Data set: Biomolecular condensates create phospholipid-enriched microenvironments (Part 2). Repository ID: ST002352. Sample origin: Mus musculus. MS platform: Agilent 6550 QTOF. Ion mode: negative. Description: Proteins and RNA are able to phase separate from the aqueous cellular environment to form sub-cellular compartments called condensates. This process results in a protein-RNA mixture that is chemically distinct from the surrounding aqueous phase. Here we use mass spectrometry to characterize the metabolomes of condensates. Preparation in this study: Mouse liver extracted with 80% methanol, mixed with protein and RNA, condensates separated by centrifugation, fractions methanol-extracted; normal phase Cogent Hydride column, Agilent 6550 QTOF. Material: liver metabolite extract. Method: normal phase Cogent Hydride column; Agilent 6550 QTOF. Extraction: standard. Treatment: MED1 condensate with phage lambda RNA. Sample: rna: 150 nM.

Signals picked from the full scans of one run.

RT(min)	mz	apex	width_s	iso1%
0.64	138.985	6.1e4	20	-
0.66	155.002	1.7e5	17	-
0.66	123.044	1.1e5	16	-
0.66	249.977	8.6e4	17	-
0.67	172.958	5.3e5	16	-
0.67	145.039	5.2e5	16	-
0.67	115.921	2.1e5	17	-
0.67	555.915	7.6e4	14	30
0.69	194.906	3.4e5	15	-
0.69	255.233	1.7e5	15	18
0.69	154.948	1.1e5	16	-
0.69	100.934	9.5e4	17	-
0.69	174.955	6.7e4	14	-
0.69	173.958	5.8e4	14	-
0.70	313.065	1.3e5	15	-
0.70	392.011	5.9e4	16	-
0.72	248.974	3.8e6	17	-
0.72	94.995	1.3e5	16	-
0.72	145.540	6.4e4	15	-
0.72	132.924	5.8e4	16	-
0.74	232.925	4.7e6	15	-
0.74	116.929	1.2e6	16	-
0.74	283.264	1.5e5	16	19
0.74	130.946	1.4e5	17	-
0.74	246.940	1.1e5	15	-
0.74	352.858	9.3e4	12	27
0.74	431.088	9.2e4	15	27
0.74	118.993	7.1e4	19	-
0.74	130.993	6.6e4	19	-
0.74	416.088	5.6e4	13	-
0.75	292.946	6.3e5	15	18
0.75	293.892	3.8e5	14	-
0.75	294.890	3.2e5	14	-
0.75	311.902	2.4e5	14	-
0.75	334.064	7.4e4	15	-
0.75	195.906	5.6e4	13	-
0.75	114.934	5.5e4	15	-
0.77	291.084	5.5e6	15	10
0.77	292.892	2.1e6	14	-
0.77	310.903	1.2e6	14	-
0.77	305.099	9.2e5	14	13
0.77	262.069	6.2e5	14	11
0.77	233.925	6.2e5	15	-
0.77	234.923	5.1e5	15	-
0.77	370.869	3.9e5	13	25
0.77	336.899	3.9e5	14	24
0.77	391.008	2.1e5	15	-
0.77	312.900	2.1e5	14	16
0.77	329.039	2.0e5	15	16
0.77	144.992	1.6e5	19	-
0.77	290.099	1.3e5	15	-
0.77	117.929	1.3e5	16	-
0.77	258.921	1.1e5	14	-
0.77	158.940	1.1e5	18	18
0.77	430.835	9.8e4	11	30
0.77	335.902	9.4e4	12	-
0.77	194.990	6.6e4	64	-
0.77	235.923	5.8e4	13	-
0.77	171.139	5.3e4	14	-
0.79	267.081	1.0e5	5	-
0.79	213.977	7.3e4	5	-
0.79	39.004	7.3e4	16	-
0.79	405.021	5.4e4	13	38
0.80	259.083	3.5e5	6	32
0.80	222.093	2.3e5	5	-
0.80	236.109	1.9e5	5	-
0.80	228.010	1.7e5	5	-
0.80	199.998	1.5e5	6	-
0.80	207.995	1.4e5	5	-
0.80	221.086	1.4e5	5	-
0.80	261.099	1.3e5	5	-
0.80	229.102	1.1e5	5	-
0.80	260.088	9.6e4	6	-
0.80	288.122	5.9e4	5	-
0.80	208.078	5.8e4	4	-
0.82	309.143	6.4e4	4	-
0.84	498.931	8.1e5	8	9
0.84	248.081	1.1e5	5	-
0.84	351.221	8.2e4	7	-
0.84	98.949	6.7e4	5	-
0.84	342.945	5.4e4	7	-
0.85	298.945	2.3e7	9	6
0.85	339.201	3.2e6	6	19
0.85	265.149	2.5e6	5	13
0.85	321.044	1.5e6	5	16
0.85	465.304	6.5e5	5	31
0.85	293.179	4.2e5	5	16
0.85	212.003	4.1e5	4	11
0.85	280.953	4.1e5	8	-
0.85	421.227	4.0e5	5	23
0.85	489.277	3.9e5	7	31
0.85	519.279	2.9e5	4	32
0.85	333.008	2.6e5	6	20
0.85	349.003	2.6e5	6	21
0.85	417.210	2.5e5	5	28
0.85	535.273	2.0e5	5	32
0.85	483.314	1.6e5	5	30
0.85	172.992	1.6e5	6	-
0.85	187.007	1.6e5	5	-
0.85	481.299	1.6e5	5	-
0.85	279.164	1.5e5	5	-
0.85	188.985	1.4e5	10	-
0.85	309.174	1.2e5	6	-
0.85	307.195	1.2e5	5	-
0.85	201.023	1.1e5	5	-
0.85	323.189	1.0e5	7	-
0.85	337.204	9.6e4	6	-
0.85	497.294	8.9e4	5	-
0.85	353.211	8.7e4	5	-
0.85	337.038	8.1e4	6	-
0.85	363.017	7.8e4	5	-
0.85	533.258	7.7e4	5	-
0.85	537.289	6.2e4	5	-
0.85	499.309	5.9e4	7	-
0.85	493.263	5.9e4	4	-
0.85	381.235	5.5e4	5	-
0.87	311.170	5.3e6	6	18
0.87	325.185	5.3e6	6	18
0.87	297.154	1.6e6	7	18
0.87	435.958	1.3e6	6	9
0.87	617.275	1.9e5	9	33
0.87	603.259	1.8e5	9	32
0.87	631.290	1.2e5	9	36
0.87	421.942	1.1e5	7	-
0.87	425.109	9.7e4	6	-
0.87	331.191	8.6e4	6	-
0.87	317.176	8.3e4	6	-
0.87	518.970	6.9e4	8	-
0.87	557.238	6.1e4	8	-
0.87	480.959	5.9e4	7	-
0.87	468.974	5.6e4	7	-
0.87	574.244	5.4e4	7	-
0.87	451.953	5.4e4	8	-
0.89	411.094	1.1e5	7	-
0.89	660.043	9.4e4	17	34
0.89	562.958	7.3e4	9	-
0.89	439.124	5.7e4	6	-
0.89	589.245	5.3e4	9	-
0.92	168.990	1.1e5	13	-
0.92	637.360	8.1e4	8	42
0.92	651.375	7.3e4	7	38
0.92	623.344	6.0e4	8	38
0.94	473.282	7.1e4	11	32
0.95	254.982	3.0e5	11	8
0.97	61.988	9.3e5	14	-
0.97	207.012	1.3e5	13	11
1.00	161.914	7.6e5	10	-
1.00	485.283	5.6e5	6	33
1.00	171.012	1.9e5	10	-
1.00	162.983	1.3e5	31	-
1.00	178.844	1.3e5	6	-
1.00	180.842	1.2e5	6	-
1.00	545.314	1.0e5	5	-
1.00	162.914	9.4e4	10	-
1.02	133.992	8.0e5	9	5
1.02	515.304	1.1e5	5	28
1.02	144.992	1.0e5	27	-
1.02	531.299	9.9e4	5	30
1.02	426.082	9.6e4	8	19
1.02	233.918	8.8e4	5	23
1.02	80.965	5.6e4	10	-
1.03	736.518	7.0e4	4	54
1.03	482.295	6.4e4	3	-
1.05	110.976	2.5e5	14	-
1.05	158.940	1.1e5	12	-
1.05	248.081	8.8e4	7	28
1.07	116.929	2.7e5	10	-
1.07	391.008	1.5e5	8	26
1.07	232.925	9.1e4	4	-
1.07	194.906	7.7e4	8	-
1.08	496.273	1.5e5	11	31
1.08	377.197	1.4e5	9	23
1.10	189.003	6.8e4	9	-
1.10	393.192	6.2e4	12	26
1.10	242.997	6.0e4	14	-
1.12	512.269	7.8e5	9	30
1.12	361.202	1.7e5	7	25
1.12	170.996	8.0e4	14	-
1.13	865.502	4.0e5	6	56
1.13	117.019	5.8e4	14	-
1.17	153.869	6.9e4	20	-
1.18	817.502	1.1e5	8	54
1.18	130.957	1.1e5	35	-
1.18	819.516	1.1e5	8	47
1.20	273.008	8.2e4	15	23
1.22	191.020	2.7e5	18	8
1.22	246.994	5.3e4	14	26
1.23	498.290	2.2e6	8	27
1.23	129.020	1.5e5	19	-
1.23	259.011	7.0e4	34	-
1.23	245.012	6.1e4	15	-
1.23	261.009	5.8e4	18	-
1.25	135.895	1.4e5	36	-
1.27	134.895	1.3e6	22	-
1.27	136.892	4.4e5	37	-
1.27	636.277	6.7e4	6	-
1.27	132.901	6.3e4	37	-
1.28	903.335	2.2e5	9	60
1.28	686.269	5.9e4	5	-
1.28	608.246	5.6e4	5	-
